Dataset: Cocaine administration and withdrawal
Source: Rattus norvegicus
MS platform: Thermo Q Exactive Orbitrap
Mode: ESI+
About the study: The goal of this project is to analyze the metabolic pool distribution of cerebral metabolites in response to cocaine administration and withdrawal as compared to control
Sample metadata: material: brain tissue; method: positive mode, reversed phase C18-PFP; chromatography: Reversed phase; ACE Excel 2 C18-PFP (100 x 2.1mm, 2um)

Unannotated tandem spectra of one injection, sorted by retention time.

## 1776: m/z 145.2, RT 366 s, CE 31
85.1 (100), 86.2 (6), 101.1 (5), 103.1 (5), 127.1 (46)

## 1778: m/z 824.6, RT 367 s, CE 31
520.3 (41), 521.8 (21), 526.4 (20), 538.5 (60), 551.4 (100), 641.4 (22), 682.9 (18), 692.4 (22), 714.8 (16), 734.7 (20), 739.3 (17), 757.5 (19), 763.4 (61), 764.9 (15), 770.5 (25), 771.4 (16), 774.4 (21), 787.3 (15), 789.0 (19), 791.3 (63), 792.2 (28), 793.5 (54), 794.3 (56), 795.2 (41), 804.9 (67), 806.0 (46), 806.6 (34), 807.2 (36)

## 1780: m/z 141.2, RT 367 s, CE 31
58.2 (6), 84.1 (97), 85.2 (31), 97.0 (23), 109.0 (100), 123.1 (6), 127.0 (23), 141.2 (8)

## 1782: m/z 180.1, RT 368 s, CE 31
116.1 (20), 123.1 (4), 132.2 (10), 133.1 (58), 134.1 (62), 135.1 (17), 138.2 (24), 145.1 (5), 147.0 (7), 148.0 (4), 149.1 (5), 151.1 (12), 152.1 (6), 161.1 (9), 162.2 (33), 163.0 (100), 164.2 (5)

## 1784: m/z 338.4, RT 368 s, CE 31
111.1 (3), 123.1 (3), 135.1 (5), 149.2 (6), 163.2 (7), 170.3 (4), 177.2 (4), 184.2 (5), 198.2 (5), 212.2 (6), 226.3 (6), 240.2 (7), 254.3 (7), 268.3 (7), 282.3 (5), 303.3 (64), 321.3 (100)

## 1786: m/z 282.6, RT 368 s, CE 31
153.0 (61), 171.1 (8), 177.1 (7), 181.2 (10), 195.1 (13), 196.2 (6), 211.2 (8), 220.0 (8), 221.1 (7), 222.5 (11), 223.1 (25), 225.2 (7), 227.2 (8), 233.2 (8), 236.1 (19), 237.0 (27), 238.1 (10), 239.1 (16), 247.1 (18), 249.9 (33), 251.1 (67), 253.0 (6), 254.0 (8), 255.1 (13), 264.1 (38), 265.1 (100), 266.1 (8), 268.8 (6)

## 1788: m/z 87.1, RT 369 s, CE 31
55.2 (100), 57.2 (12), 59.2 (3), 69.1 (61)

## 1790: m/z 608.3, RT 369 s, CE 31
559.5 (11), 573.5 (4), 589.3 (16), 590.4 (46), 591.3 (100)

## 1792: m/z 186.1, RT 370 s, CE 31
85.0 (4), 110.1 (100), 111.1 (10), 123.2 (11), 125.1 (6), 126.1 (7), 129.1 (4), 138.3 (3), 139.1 (8), 140.1 (3), 141.1 (7), 142.0 (5), 143.1 (8), 149.1 (8), 151.2 (8), 153.0 (24), 154.2 (10), 155.1 (4), 157.0 (12), 158.1 (6), 159.1 (4), 167.0 (79), 168.2 (30), 169.1 (34)

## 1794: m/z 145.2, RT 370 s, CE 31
85.1 (100), 86.2 (6), 103.1 (5), 127.1 (43)

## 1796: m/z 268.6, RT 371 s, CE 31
167.2 (9), 181.0 (10), 182.1 (23), 195.0 (12), 206.0 (8), 208.2 (7), 209.1 (7), 211.1 (10), 213.2 (10), 219.2 (8), 222.0 (29), 223.0 (63), 223.9 (14), 224.9 (41), 226.1 (11), 233.4 (10), 234.9 (9), 236.0 (67), 237.1 (88), 238.1 (7), 239.2 (12), 240.1 (12), 240.9 (20), 250.2 (43), 251.2 (100), 252.1 (17), 253.8 (24), 268.4 (7)

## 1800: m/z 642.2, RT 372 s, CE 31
251.1 (26), 284.8 (22), 285.4 (32), 295.8 (24), 339.3 (46), 366.1 (32), 457.8 (23), 473.5 (24), 549.4 (22), 581.0 (24), 581.7 (25), 584.9 (23), 595.3 (59), 597.4 (28), 599.6 (40), 605.4 (25), 606.3 (32), 608.8 (41), 609.6 (98), 611.6 (25), 614.0 (25), 617.8 (22), 622.9 (100), 623.9 (99), 625.0 (89), 627.2 (28), 629.3 (82), 641.8 (27)

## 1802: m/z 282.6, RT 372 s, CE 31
153.1 (13), 177.1 (8), 181.2 (7), 211.1 (5), 220.0 (7), 223.0 (13), 225.1 (6), 232.7 (8), 236.1 (6), 237.1 (18), 238.1 (8), 239.0 (9), 246.5 (5), 247.2 (17), 250.0 (32), 251.1 (39), 251.9 (7), 253.0 (10), 254.1 (8), 255.1 (5), 263.1 (5), 264.2 (29), 265.1 (100), 266.1 (5), 267.0 (5), 268.0 (6), 268.9 (8), 282.4 (6)

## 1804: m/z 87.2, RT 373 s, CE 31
55.1 (100), 57.1 (9), 69.2 (70)

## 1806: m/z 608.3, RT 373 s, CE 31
267.2 (6), 558.4 (4), 559.4 (14), 574.7 (3), 589.1 (15), 589.7 (9), 590.4 (74), 591.3 (100)

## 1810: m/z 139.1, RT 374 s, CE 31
107.1 (62), 121.0 (100), 125.1 (11), 139.0 (12)

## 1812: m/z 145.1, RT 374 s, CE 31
85.1 (100), 86.2 (6), 103.2 (4), 127.1 (43)

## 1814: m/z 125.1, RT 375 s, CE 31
93.0 (7), 107.1 (100), 125.1 (7)

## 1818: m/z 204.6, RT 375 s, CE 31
60.1 (7), 84.2 (3), 126.1 (5), 145.2 (5), 149.2 (4), 154.2 (5), 158.1 (6), 159.1 (5), 160.1 (7), 161.0 (58), 168.2 (4), 169.1 (13), 170.1 (14), 172.0 (14), 173.0 (13), 173.9 (4), 176.1 (4), 177.1 (6), 179.0 (14), 186.1 (100), 187.1 (81), 188.0 (3)

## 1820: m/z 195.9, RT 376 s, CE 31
163.9 (100)

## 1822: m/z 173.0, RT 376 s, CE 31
140.0 (10), 141.1 (100)

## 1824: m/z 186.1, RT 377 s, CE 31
110.1 (100), 111.2 (7), 123.2 (4), 125.0 (5), 126.2 (13), 139.1 (11), 140.1 (10), 141.1 (6), 143.1 (6), 149.2 (4), 151.1 (4), 153.2 (9), 154.0 (18), 155.0 (4), 156.5 (3), 157.1 (10), 158.1 (5), 159.1 (4), 167.1 (70), 168.2 (35), 169.1 (35)

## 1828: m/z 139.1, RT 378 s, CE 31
107.1 (57), 121.1 (100), 125.1 (10), 139.0 (11)

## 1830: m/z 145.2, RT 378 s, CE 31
85.1 (69), 86.1 (5), 99.1 (18), 103.1 (3), 127.0 (100)

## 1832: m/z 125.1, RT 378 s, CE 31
93.0 (10), 107.0 (100), 125.0 (10)

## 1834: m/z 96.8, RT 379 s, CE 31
55.0 (23), 55.6 (6), 65.0 (5), 67.1 (3), 69.0 (100), 79.2 (84)

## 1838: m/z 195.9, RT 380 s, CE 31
164.1 (100)

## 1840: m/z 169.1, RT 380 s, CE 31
107.1 (5), 109.1 (5), 123.1 (17), 125.1 (3), 126.2 (3), 132.0 (3), 136.1 (4), 137.0 (51), 140.1 (5), 141.1 (32), 150.2 (14), 151.1 (100), 152.1 (10)

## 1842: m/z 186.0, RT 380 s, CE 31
110.1 (85), 111.1 (9), 123.2 (7), 125.1 (6), 126.1 (15), 138.1 (4), 139.1 (13), 140.1 (14), 141.1 (6), 142.2 (3), 143.1 (5), 144.1 (4), 149.1 (5), 151.1 (7), 153.2 (15), 153.9 (100), 155.1 (5), 157.1 (18), 158.1 (6), 167.1 (80), 168.1 (43), 169.0 (40), 170.1 (9), 172.0 (4)

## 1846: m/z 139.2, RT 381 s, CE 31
83.1 (3), 107.0 (44), 121.1 (100), 125.0 (10), 139.0 (8)

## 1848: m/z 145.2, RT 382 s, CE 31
85.1 (66), 86.1 (4), 99.0 (19), 103.1 (4), 127.0 (100)

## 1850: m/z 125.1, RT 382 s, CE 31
93.1 (12), 107.1 (100), 125.0 (10)

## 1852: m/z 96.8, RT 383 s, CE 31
55.1 (13), 68.2 (11), 69.1 (91), 79.1 (100), 81.2 (7), 97.2 (16)

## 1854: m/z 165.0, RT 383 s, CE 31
118.0 (21), 132.0 (94), 133.0 (100), 134.0 (55), 135.0 (4), 149.9 (5)

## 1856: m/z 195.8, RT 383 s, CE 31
164.0 (100)

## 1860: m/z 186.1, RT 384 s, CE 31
97.2 (4), 110.1 (100), 111.2 (10), 120.0 (4), 123.1 (10), 125.2 (8), 126.2 (17), 127.1 (3), 129.0 (5), 138.3 (7), 139.1 (17), 140.1 (10), 141.1 (10), 142.1 (4), 143.1 (9), 144.2 (4), 149.1 (6), 151.1 (9), 153.1 (14), 154.0 (24), 155.0 (11), 157.1 (23), 158.1 (7), 159.2 (5), 167.1 (96), 168.1 (41), 169.0 (67), 170.0 (18)

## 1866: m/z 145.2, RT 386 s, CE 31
85.1 (52), 86.1 (4), 99.2 (19), 103.2 (3), 127.0 (100)

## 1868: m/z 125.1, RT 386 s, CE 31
93.1 (12), 107.1 (100), 125.1 (10)

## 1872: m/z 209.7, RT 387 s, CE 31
139.0 (20), 162.4 (3), 163.0 (25), 164.1 (8), 166.1 (4), 167.1 (21), 177.1 (16), 178.0 (100), 179.1 (3), 179.9 (5), 181.1 (4), 182.0 (6), 191.0 (12), 192.0 (9)

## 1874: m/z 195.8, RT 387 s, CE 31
164.0 (100)

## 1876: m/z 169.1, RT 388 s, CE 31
107.1 (6), 109.1 (5), 123.1 (17), 125.0 (3), 137.0 (27), 140.2 (6), 141.1 (38), 150.4 (17), 151.1 (100), 152.1 (5)

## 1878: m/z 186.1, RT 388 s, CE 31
97.2 (4), 104.2 (4), 107.2 (4), 110.1 (91), 111.1 (9), 114.1 (5), 123.2 (23), 125.1 (6), 126.2 (11), 138.2 (5), 139.1 (16), 140.1 (13), 141.1 (10), 142.8 (17), 144.1 (4), 149.2 (11), 150.1 (3), 151.1 (15), 153.2 (11), 154.0 (25), 155.0 (5), 157.1 (23), 158.1 (10), 159.1 (5), 167.0 (100), 168.3 (63), 169.1 (91), 170.0 (38)

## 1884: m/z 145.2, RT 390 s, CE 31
85.1 (44), 99.1 (23), 127.0 (100)

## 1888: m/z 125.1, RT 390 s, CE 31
93.0 (11), 107.1 (100), 125.0 (10)

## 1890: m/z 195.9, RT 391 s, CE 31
164.0 (100)

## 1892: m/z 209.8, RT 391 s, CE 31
139.2 (11), 163.1 (12), 164.0 (6), 167.1 (10), 177.9 (100), 179.9 (3), 181.2 (3), 182.0 (3), 191.2 (5), 192.1 (5)

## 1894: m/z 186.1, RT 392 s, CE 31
95.1 (6), 109.5 (5), 110.1 (71), 111.1 (11), 120.0 (6), 123.1 (22), 125.2 (5), 126.2 (8), 129.1 (4), 138.2 (6), 139.2 (17), 140.1 (10), 141.1 (8), 142.1 (4), 143.0 (12), 144.2 (7), 149.1 (11), 151.2 (15), 153.1 (14), 153.9 (20), 155.1 (6), 157.1 (20), 158.1 (8), 159.1 (4), 167.1 (100), 168.2 (60), 169.1 (85), 170.0 (38)

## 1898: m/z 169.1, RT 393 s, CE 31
107.1 (7), 109.1 (4), 123.2 (16), 137.1 (16), 140.3 (5), 141.1 (31), 150.2 (12), 151.1 (100), 152.1 (5)

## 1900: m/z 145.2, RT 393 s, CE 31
85.1 (46), 86.1 (3), 99.1 (23), 127.0 (100)

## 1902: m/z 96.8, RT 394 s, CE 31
55.1 (8), 69.1 (12), 79.0 (100), 97.0 (5)

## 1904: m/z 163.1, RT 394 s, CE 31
89.1 (26), 101.1 (5), 105.0 (4), 107.0 (97), 116.0 (4), 117.2 (14), 118.1 (21), 119.1 (5), 130.1 (13), 131.1 (21), 132.0 (100), 133.9 (62), 135.1 (4), 144.2 (4), 145.0 (20), 146.0 (3), 150.0 (6)
